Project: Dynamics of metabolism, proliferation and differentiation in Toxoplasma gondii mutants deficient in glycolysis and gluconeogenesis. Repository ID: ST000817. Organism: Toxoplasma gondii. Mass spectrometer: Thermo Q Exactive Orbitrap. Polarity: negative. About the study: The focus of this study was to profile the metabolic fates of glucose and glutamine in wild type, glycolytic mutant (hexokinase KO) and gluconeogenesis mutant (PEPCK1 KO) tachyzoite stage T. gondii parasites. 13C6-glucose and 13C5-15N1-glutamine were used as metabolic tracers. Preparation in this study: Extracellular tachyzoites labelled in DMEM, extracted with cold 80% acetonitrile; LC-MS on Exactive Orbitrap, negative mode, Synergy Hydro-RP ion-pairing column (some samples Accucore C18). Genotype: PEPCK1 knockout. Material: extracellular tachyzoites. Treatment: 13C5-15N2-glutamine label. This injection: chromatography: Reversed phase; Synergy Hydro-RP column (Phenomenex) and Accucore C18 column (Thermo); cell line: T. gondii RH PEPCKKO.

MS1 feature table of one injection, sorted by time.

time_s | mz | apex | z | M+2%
956 | 885.550 | 7.9e4 | - | -
956 | 852.498 | 7.1e4 | - | -
956 | 692.459 | 6.7e4 | 1 | -
956 | 670.413 | 9.0e4 | - | -
956 | 619.328 | 1.7e5 | - | -
956 | 230.986 | 1.3e5 | - | -
956 | 133.922 | 8.2e4 | - | -
956 | 412.096 | 7.1e4 | - | -
956 | 138.012 | 6.9e4 | - | -
956 | 184.014 | 6.3e4 | - | -
956 | 152.034 | 6.1e4 | - | -
956 | 763.467 | 6.1e4 | - | -
957 | 745.556 | 1.2e5 | - | -
957 | 624.953 | 1.1e5 | - | -
957 | 570.288 | 9.8e4 | - | -
957 | 129.974 | 9.6e4 | - | -
957 | 144.065 | 7.0e4 | - | -
957 | 802.433 | 2.9e5 | - | -
957 | 544.351 | 1.2e5 | - | -
957 | 310.157 | 1.1e5 | - | -
957 | 451.086 | 1.1e5 | - | -
957 | 213.015 | 8.9e4 | - | -
957 | 196.024 | 8.1e4 | - | -
957 | 839.485 | 7.0e4 | - | -
957 | 117.924 | 6.2e4 | - | -
957 | 676.492 | 1.7e5 | - | -
957 | 666.416 | 1.4e5 | 1 | -
957 | 620.329 | 8.4e4 | - | -
957 | 231.087 | 1.7e5 | - | -
957 | 330.980 | 8.2e4 | - | -
957 | 731.630 | 8.2e4 | - | -
958 | 683.594 | 1.0e5 | - | -
958 | 283.264 | 7.3e4 | - | -
958 | 772.501 | 6.8e4 | - | -
958 | 887.564 | 1.1e5 | - | -
958 | 486.154 | 9.8e4 | - | -
958 | 191.034 | 7.7e4 | - | -
958 | 257.175 | 7.0e4 | - | -
958 | 239.092 | 6.8e4 | - | -
958 | 164.034 | 6.1e4 | - | -
958 | 859.689 | 2.0e5 | - | -
958 | 803.436 | 1.8e5 | 1 | -
958 | 504.344 | 1.5e5 | - | -
958 | 673.428 | 1.5e5 | - | -
958 | 717.471 | 1.4e5 | 1 | -
958 | 831.595 | 1.2e5 | - | -
958 | 387.114 | 8.4e4 | - | -
958 | 275.168 | 8.4e4 | - | -
958 | 798.526 | 7.8e4 | - | -
958 | 315.170 | 7.1e4 | - | -
958 | 505.340 | 6.9e4 | - | -
958 | 774.944 | 6.5e4 | - | -
958 | 693.623 | 6.4e4 | - | -
959 | 805.580 | 1.5e5 | - | -
959 | 831.659 | 1.2e5 | - | -
959 | 863.564 | 1.0e5 | - | -
959 | 847.646 | 9.7e4 | 1 | -
959 | 631.310 | 9.6e4 | - | -
959 | 341.195 | 6.4e4 | - | -
959 | 209.081 | 6.2e4 | - | -
959 | 680.575 | 1.0e5 | - | -
959 | 446.894 | 6.5e4 | - | -
959 | 852.498 | 6.3e4 | - | -
959 | 409.311 | 6.6e4 | - | -
959 | 181.013 | 6.0e4 | - | -
959 | 822.577 | 1.1e5 | - | -
959 | 786.481 | 8.5e4 | - | -
959 | 112.998 | 6.9e4 | - | -
960 | 152.034 | 6.1e4 | - | -
960 | 820.560 | 6.4e4 | - | -
960 | 323.133 | 2.2e5 | - | -
960 | 233.102 | 1.3e5 | - | -
960 | 227.082 | 9.3e4 | - | -
960 | 158.081 | 8.6e4 | - | -
960 | 356.114 | 6.7e4 | - | -
960 | 166.013 | 1.5e5 | - | -
960 | 113.988 | 1.1e5 | - | -
960 | 289.129 | 6.9e4 | - | -
960 | 695.393 | 6.2e4 | - | -
961 | 212.999 | 9.2e4 | - | -
961 | 191.006 | 6.9e4 | - | -
961 | 186.084 | 1.4e5 | - | -
961 | 809.506 | 9.3e4 | - | -
961 | 444.897 | 7.7e4 | - | -
961 | 315.253 | 6.6e4 | - | -
961 | 285.207 | 6.2e4 | - | -
961 | 572.327 | 8.0e4 | - | -
961 | 746.505 | 7.4e4 | - | -
961 | 690.604 | 6.5e4 | - | -
961 | 778.560 | 9.5e4 | - | -
961 | 763.467 | 7.1e4 | - | -
962 | 394.263 | 9.0e4 | - | -
962 | 521.333 | 1.2e5 | - | -
962 | 160.068 | 7.5e4 | - | -
962 | 800.498 | 6.0e4 | - | -
963 | 417.287 | 2.0e5 | - | -
963 | 774.483 | 1.3e5 | - | -
963 | 864.568 | 6.7e4 | - | -
963 | 629.428 | 6.5e4 | - | -
963 | 670.414 | 1.1e5 | - | -
963 | 656.575 | 9.3e4 | - | -
963 | 257.139 | 9.2e4 | - | -
963 | 511.304 | 8.3e4 | - | -
963 | 226.801 | 7.2e4 | - | -
963 | 794.548 | 6.6e4 | - | -
963 | 341.233 | 6.5e4 | - | -
963 | 811.531 | 6.2e4 | - | -
963 | 277.144 | 6.0e4 | - | -
963 | 138.859 | 9.4e4 | - | -
963 | 419.171 | 9.3e4 | - | -
963 | 564.344 | 8.2e4 | - | -
963 | 275.113 | 7.5e4 | - | -
963 | 522.336 | 7.5e4 | - | -
963 | 396.185 | 6.9e4 | - | -
964 | 447.256 | 7.4e4 | - | -
964 | 269.139 | 6.9e4 | - | -
964 | 241.108 | 7.9e4 | - | -
964 | 495.973 | 7.1e4 | - | -
964 | 130.050 | 6.7e4 | - | -
964 | 142.980 | 8.0e4 | - | -
964 | 717.473 | 1.5e5 | 1 | -
965 | 381.231 | 1.2e5 | - | -
965 | 748.521 | 1.1e5 | - | -
965 | 465.333 | 9.1e4 | - | -
965 | 786.482 | 8.3e4 | - | -
965 | 797.514 | 8.0e4 | - | -
965 | 666.604 | 7.7e4 | - | -
965 | 249.149 | 6.3e4 | - | -
965 | 494.261 | 6.1e4 | - | -
965 | 294.179 | 9.8e4 | - | -
965 | 572.327 | 9.2e4 | - | -
965 | 243.123 | 8.4e4 | - | -
965 | 444.897 | 7.2e4 | - | -
965 | 303.145 | 7.2e4 | - | -
965 | 111.044 | 6.8e4 | - | -
965 | 658.437 | 6.3e4 | - | -
965 | 370.243 | 1.2e5 | - | -
965 | 756.481 | 7.2e4 | - | -
966 | 221.081 | 8.4e4 | - | -
966 | 225.149 | 6.3e4 | - | -
966 | 724.426 | 1.6e5 | - | -
966 | 310.178 | 1.4e5 | - | -
966 | 609.329 | 9.4e4 | - | -
966 | 769.511 | 8.9e4 | - | -
966 | 629.428 | 8.6e4 | - | -
966 | 141.923 | 8.4e4 | - | -
966 | 247.809 | 7.7e4 | - | -
966 | 138.012 | 7.1e4 | - | -
966 | 112.998 | 6.6e4 | - | -
966 | 922.609 | 6.6e4 | - | -
966 | 296.890 | 6.2e4 | - | -
966 | 179.034 | 9.6e4 | - | -
966 | 646.330 | 8.2e4 | - | -
966 | 196.024 | 6.4e4 | - | -
967 | 189.076 | 6.7e4 | - | -
967 | 253.144 | 6.6e4 | - | -
967 | 187.060 | 1.3e5 | - | -
967 | 174.886 | 6.2e4 | - | -
967 | 219.087 | 6.1e4 | - | -
967 | 341.233 | 6.1e4 | - | -
967 | 292.103 | 1.0e5 | - | -
967 | 215.075 | 8.9e4 | - | -
967 | 405.268 | 6.3e4 | - | -
967 | 289.129 | 6.3e4 | - | -
967 | 624.348 | 6.1e4 | - | -
968 | 381.265 | 6.0e4 | - | -
968 | 396.185 | 6.0e4 | - | -
968 | 351.237 | 2.6e5 | - | -
968 | 437.115 | 2.0e5 | - | -
968 | 313.238 | 1.1e5 | - | -
968 | 283.137 | 1.1e5 | - | -
968 | 381.152 | 9.7e4 | - | -
968 | 994.937 | 7.2e4 | - | -
968 | 798.524 | 7.2e4 | - | -
968 | 380.976 | 6.7e4 | - | -
968 | 277.144 | 6.6e4 | - | -
968 | 806.585 | 6.2e4 | - | -
969 | 418.167 | 3.1e5 | - | -
969 | 411.094 | 2.6e5 | - | -
969 | 624.953 | 9.8e4 | - | -
969 | 505.102 | 9.2e4 | - | -
969 | 430.973 | 8.5e4 | - | -
969 | 257.139 | 6.5e4 | - | -
969 | 645.327 | 2.0e5 | - | -
969 | 676.492 | 1.6e5 | - | -
969 | 628.407 | 1.4e5 | - | -
969 | 816.449 | 1.3e5 | 1 | -
969 | 621.304 | 1.2e5 | - | -
969 | 619.327 | 1.0e5 | - | -
969 | 748.521 | 1.0e5 | - | -
969 | 163.039 | 9.2e4 | - | -
969 | 377.085 | 8.0e4 | - | -
969 | 693.623 | 7.0e4 | - | -
969 | 370.090 | 6.7e4 | - | -
969 | 523.349 | 1.3e5 | - | -
969 | 676.966 | 1.2e5 | - | -
969 | 852.497 | 7.4e4 | - | -
969 | 208.934 | 6.8e4 | - | -
969 | 394.263 | 1.1e5 | - | -
969 | 778.560 | 1.1e5 | - | -
969 | 822.578 | 1.0e5 | - | -
970 | 515.131 | 1.3e5 | - | -
970 | 486.155 | 1.1e5 | - | -
970 | 387.114 | 8.7e4 | - | -
970 | 341.196 | 8.0e4 | - | -
970 | 788.491 | 7.8e4 | - | -
970 | 361.998 | 7.4e4 | - | -
970 | 173.044 | 6.0e4 | - | -
970 | 211.097 | 1.1e5 | - | -
970 | 277.060 | 7.5e4 | - | -
971 | 515.316 | 2.0e5 | 1 | -
971 | 670.415 | 1.1e5 | - | -
971 | 447.256 | 9.4e4 | - | -
971 | 776.481 | 7.4e4 | - | -
971 | 480.309 | 9.9e4 | - | -
971 | 513.320 | 7.6e4 | - | -
971 | 505.340 | 7.3e4 | - | -
971 | 213.076 | 1.0e5 | - | -
971 | 181.086 | 7.7e4 | - | -
972 | 160.068 | 8.0e4 | - | -
972 | 441.203 | 1.1e5 | - | -
972 | 289.129 | 6.7e4 | - | -
972 | 412.096 | 6.8e4 | - | -
972 | 723.424 | 2.7e5 | - | -
972 | 859.689 | 2.0e5 | - | -
972 | 761.469 | 1.9e5 | - | -
972 | 803.436 | 1.6e5 | - | -
972 | 379.191 | 1.1e5 | - | -
972 | 243.160 | 1.0e5 | - | -
972 | 177.055 | 8.1e4 | - | -
972 | 247.809 | 7.3e4 | - | -
972 | 130.991 | 6.9e4 | - | -
972 | 486.155 | 6.5e4 | - | -
973 | 172.069 | 1.3e5 | - | -
973 | 818.591 | 9.4e4 | - | -
973 | 756.481 | 9.1e4 | - | -
973 | 381.265 | 7.8e4 | - | -
973 | 409.308 | 7.5e4 | - | -
973 | 323.133 | 2.1e5 | - | -
973 | 261.134 | 2.0e5 | - | -
973 | 213.015 | 1.4e5 | - | -
973 | 215.075 | 1.3e5 | - | -
973 | 233.103 | 1.3e5 | - | -
973 | 142.980 | 6.9e4 | - | -
973 | 107.024 | 6.6e4 | - | -
973 | 191.006 | 6.5e4 | - | -
973 | 152.034 | 8.8e4 | - | -
973 | 125.059 | 8.5e4 | - | -
973 | 830.455 | 7.4e4 | - | -
974 | 144.991 | 8.5e4 | - | -
974 | 189.076 | 7.0e4 | - | -
974 | 705.517 | 1.9e5 | - | -
974 | 748.521 | 1.4e5 | - | -
974 | 522.284 | 1.3e5 | - | -
974 | 667.418 | 8.6e4 | - | -
974 | 834.616 | 7.7e4 | - | -
974 | 572.290 | 7.2e4 | - | -
974 | 885.550 | 6.4e4 | - | -
974 | 775.485 | 6.3e4 | - | -
974 | 860.693 | 1.3e5 | - | -
974 | 215.165 | 7.0e4 | - | -
974 | 811.531 | 6.6e4 | - | -
974 | 643.444 | 2.8e5 | - | -
974 | 676.492 | 2.0e5 | - | -
974 | 805.579 | 1.5e5 | - | -
974 | 215.032 | 1.3e5 | - | -
974 | 225.112 | 1.3e5 | - | -
974 | 609.429 | 1.1e5 | - | -
974 | 839.485 | 1.1e5 | - | -
974 | 341.207 | 8.4e4 | - | -
974 | 646.331 | 7.8e4 | - | -
974 | 397.168 | 7.7e4 | - | -
975 | 796.511 | 1.5e5 | - | -
975 | 619.376 | 1.5e5 | - | -
975 | 649.406 | 1.4e5 | - | -
975 | 745.557 | 1.4e5 | - | -
975 | 246.055 | 1.1e5 | - | -
975 | 215.092 | 1.1e5 | - | -
975 | 306.919 | 9.8e4 | - | -
975 | 226.801 | 8.9e4 | - | -
975 | 842.466 | 8.5e4 | - | -
975 | 362.283 | 7.5e4 | - | -
975 | 224.803 | 1.3e5 | - | -
975 | 439.215 | 9.7e4 | - | -
975 | 437.338 | 9.4e4 | - | -
975 | 864.567 | 9.4e4 | - | -
975 | 729.615 | 8.7e4 | - | -
975 | 196.901 | 2.1e5 | - | -
975 | 480.310 | 9.0e4 | - | -
975 | 115.002 | 7.5e4 | - | -
975 | 372.127 | 6.8e4 | - | -
975 | 921.607 | 3.3e5 | - | -
975 | 194.905 | 2.6e5 | - | -
975 | 683.595 | 2.3e5 | - | -
975 | 618.378 | 2.0e5 | - | -
975 | 644.395 | 1.9e5 | - | -
975 | 810.527 | 1.7e5 | - | -
975 | 231.931 | 1.7e5 | - | -
975 | 754.494 | 1.6e5 | - | -
975 | 429.195 | 1.4e5 | - | -
975 | 151.995 | 1.3e5 | - | -
975 | 574.269 | 1.1e5 | - | -
975 | 994.937 | 1.0e5 | - | -
975 | 153.018 | 9.6e4 | - | -
975 | 856.606 | 9.4e4 | - | -
975 | 557.261 | 9.0e4 | - | -
975 | 197.026 | 8.7e4 | - | -
975 | 377.085 | 7.8e4 | - | -
975 | 134.048 | 7.3e4 | - | -
975 | 177.018 | 6.7e4 | - | -
976 | 132.899 | 3.1e5 | - | -
976 | 169.833 | 2.7e5 | - | -
976 | 396.258 | 1.7e5 | - | -
976 | 621.353 | 1.2e5 | - | -
976 | 620.357 | 9.6e4 | - | -
976 | 797.514 | 7.9e4 | - | -
976 | 181.939 | 7.3e4 | - | -
976 | 229.108 | 6.9e4 | - | -
976 | 691.395 | 6.2e4 | - | -
976 | 247.118 | 2.4e5 | - | -
976 | 269.212 | 2.3e5 | - | -
976 | 219.087 | 1.4e5 | - | -
976 | 158.081 | 1.2e5 | - | -
976 | 294.982 | 1.1e5 | - | -
976 | 122.023 | 1.1e5 | - | -
976 | 199.133 | 1.0e5 | - | -
976 | 298.247 | 8.9e4 | - | -
976 | 185.045 | 8.3e4 | - | -
976 | 284.114 | 7.8e4 | - | -
976 | 241.108 | 7.3e4 | - | -
976 | 457.226 | 1.5e5 | - | -
976 | 134.046 | 1.2e5 | - | -
976 | 505.340 | 8.2e4 | - | -
976 | 181.013 | 7.7e4 | - | -
976 | 379.179 | 3.5e5 | - | -
976 | 266.151 | 3.0e5 | - | -
976 | 662.477 | 2.9e5 | - | -
976 | 383.179 | 2.2e5 | - | -
976 | 656.576 | 1.8e5 | 1 | -
976 | 396.146 | 1.7e5 | - | -
976 | 294.179 | 1.4e5 | - | -
976 | 778.559 | 1.3e5 | - | -
976 | 277.059 | 1.2e5 | - | -
976 | 629.384 | 1.1e5 | - | -
976 | 229.144 | 1.0e5 | - | -
976 | 256.059 | 9.0e4 | - | -
976 | 852.498 | 7.8e4 | - | -
977 | 682.593 | 3.3e5 | - | -
977 | 400.148 | 3.0e5 | - | -
977 | 324.172 | 1.6e5 | - | -
977 | 485.283 | 1.5e5 | - | -
977 | 731.630 | 1.5e5 | - | -
977 | 623.345 | 1.4e5 | - | -
977 | 327.254 | 1.4e5 | - | -
977 | 709.609 | 1.4e5 | 1 | -
977 | 409.227 | 1.4e5 | - | -
977 | 727.366 | 1.2e5 | - | -
977 | 907.591 | 9.3e4 | - | -
977 | 450.299 | 9.0e4 | - | -
977 | 315.170 | 8.4e4 | - | -
977 | 169.024 | 6.1e4 | - | -
977 | 756.554 | 3.5e5 | - | -
977 | 160.934 | 2.9e5 | - | -
977 | 769.511 | 2.4e5 | - | -
977 | 137.891 | 2.2e5 | - | -
977 | 692.619 | 2.0e5 | 1 | -
977 | 402.145 | 1.6e5 | - | -
977 | 674.427 | 1.6e5 | - | -
977 | 277.184 | 1.5e5 | - | -
977 | 321.210 | 1.2e5 | - | -
977 | 259.064 | 1.2e5 | - | -
977 | 329.152 | 1.2e5 | - | -
977 | 283.137 | 1.1e5 | - | -
977 | 283.191 | 1.1e5 | - | -
977 | 705.615 | 1.1e5 | - | -
977 | 170.943 | 9.8e4 | - | -
977 | 285.207 | 9.8e4 | - | -
977 | 496.310 | 9.5e4 | - | -
977 | 681.578 | 9.5e4 | - | -
977 | 404.151 | 8.8e4 | - | -
977 | 658.438 | 8.7e4 | - | -
977 | 378.192 | 8.7e4 | - | -
977 | 677.495 | 8.4e4 | - | -
977 | 341.233 | 8.0e4 | - | -
977 | 718.476 | 7.0e4 | - | -
977 | 311.320 | 6.8e4 | - | -
977 | 922.609 | 2.0e5 | 1 | -
977 | 785.514 | 1.3e5 | - | -
977 | 838.482 | 1.3e5 | - | -
977 | 443.259 | 9.5e4 | - | -
977 | 609.429 | 9.3e4 | - | -
977 | 719.533 | 9.1e4 | - | -
977 | 849.657 | 7.5e4 | - | -
978 | 242.176 | 1.8e5 | - | -
978 | 184.933 | 1.5e5 | - | -
978 | 295.137 | 1.5e5 | - | -
978 | 310.157 | 1.0e5 | - | -
978 | 818.591 | 9.8e4 | - | -
978 | 142.980 | 9.6e4 | - | -
978 | 439.111 | 8.4e4 | - | -
